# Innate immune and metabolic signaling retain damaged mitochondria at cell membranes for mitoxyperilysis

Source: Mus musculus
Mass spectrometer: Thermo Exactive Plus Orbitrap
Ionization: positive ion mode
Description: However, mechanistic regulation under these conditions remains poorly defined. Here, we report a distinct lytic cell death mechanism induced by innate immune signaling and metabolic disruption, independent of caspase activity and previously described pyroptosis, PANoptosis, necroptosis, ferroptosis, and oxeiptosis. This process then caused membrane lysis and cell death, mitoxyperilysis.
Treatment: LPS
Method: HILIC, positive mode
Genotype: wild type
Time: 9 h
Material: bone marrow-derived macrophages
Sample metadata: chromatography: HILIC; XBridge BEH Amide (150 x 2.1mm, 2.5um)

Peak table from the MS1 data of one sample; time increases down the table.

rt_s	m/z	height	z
2476	155.1065	4.1e5	-
2479	315.3077	7.9e5	-
2488	99.0440	4.5e5	-
2496	168.9980	7.0e5	-
2496	208.9905	3.6e5	-
2496	96.9951	2.4e5	-
2498	157.1222	2.2e5	-
2501	97.0647	3.5e5	-
2501	171.1014	2.6e5	-
2505	118.0861	2.3e6	1
2505	115.0753	5.8e5	-
2508	74.0600	2.2e6	-
2508	109.1011	5.2e5	1
2510	87.0916	1.7e6	1
2510	165.0544	1.5e6	-
2510	161.0960	1.2e6	-
2510	123.0439	5.6e5	-
2510	203.1064	5.3e5	-
2510	137.0596	4.2e5	-
2510	95.0854	3.6e5	-
2510	86.0599	3.3e5	-
2510	191.1275	2.8e5	-
2510	173.1171	2.6e5	-
2510	239.1272	2.2e5	-
2513	101.0709	1.5e6	-
2513	83.0603	1.2e6	-
2513	119.0814	9.6e5	-
2513	103.0865	6.8e5	-
2513	75.0552	6.3e5	-
2513	76.0392	4.4e5	-
2513	128.1181	4.2e5	-
2513	114.0661	2.9e5	-
2515	85.0759	3.0e6	1
2515	189.0575	1.1e6	-
2515	89.0708	6.4e5	-
2515	126.1025	6.0e5	-
2515	194.1174	3.0e5	-
2515	87.0552	3.0e5	-
2515	191.0732	2.4e5	-
2515	297.2415	2.4e5	-
2518	165.0212	1.0e6	-
2518	147.0107	5.3e5	-
2518	253.2156	2.9e5	-
2518	271.2260	2.7e5	-
2518	229.0498	2.5e5	-
2518	279.2311	2.3e5	-
2520	98.0712	2.2e6	-
2520	179.0925	6.9e5	-
2520	99.0552	5.9e5	-
2520	140.0817	3.4e5	-
2520	167.1064	2.8e5	-
2520	299.2572	2.1e5	-
2522	298.2733	7.4e5	-
2522	97.0647	3.1e5	-
2522	135.1167	2.9e5	-
2522	201.1596	2.9e5	-
2522	123.1167	2.8e5	-
2522	191.1792	2.6e5	-
2522	207.1588	2.3e5	-
2525	399.2496	1.9e6	-
2525	276.1951	1.1e6	-
2525	123.0803	6.9e5	-
2525	171.1378	3.5e5	-
2525	121.1011	3.0e5	-
2525	195.1378	2.5e5	-
2525	181.1221	2.3e5	-
2525	137.0960	2.2e5	-
2527	199.1691	1.1e6	1
2527	149.0596	9.1e5	-
2527	111.1167	6.1e5	-
2527	228.1954	4.4e5	-
2527	163.0754	4.0e5	-
2527	388.3160	4.0e5	-
2527	336.3099	3.3e5	-
2527	304.2474	3.2e5	-
2527	330.2629	2.9e5	-
2527	287.2209	2.6e5	-
2527	291.2522	2.5e5	-
2527	350.3255	2.3e5	-
2527	227.2001	2.2e5	-
2527	247.2262	2.2e5	-
2527	308.2786	2.1e5	-
2530	149.0233	2.6e6	1
2530	279.1583	8.8e5	1
2530	158.1539	5.4e5	-
2530	208.1693	4.4e5	-
2530	205.0857	2.9e5	-
2530	324.2160	2.5e5	-
2532	219.0471	9.5e5	-
2532	290.2681	5.9e5	-
2532	236.0735	3.6e5	-
2532	209.1645	2.8e5	-
2532	328.2657	2.6e5	-
2532	288.2526	2.4e5	-
2535	271.2625	2.2e6	-
2535	179.0926	9.0e5	-
2535	297.2780	6.5e5	-
2535	279.0926	2.5e5	-
2535	115.1229	2.3e5	-
2535	199.0010	2.1e5	-
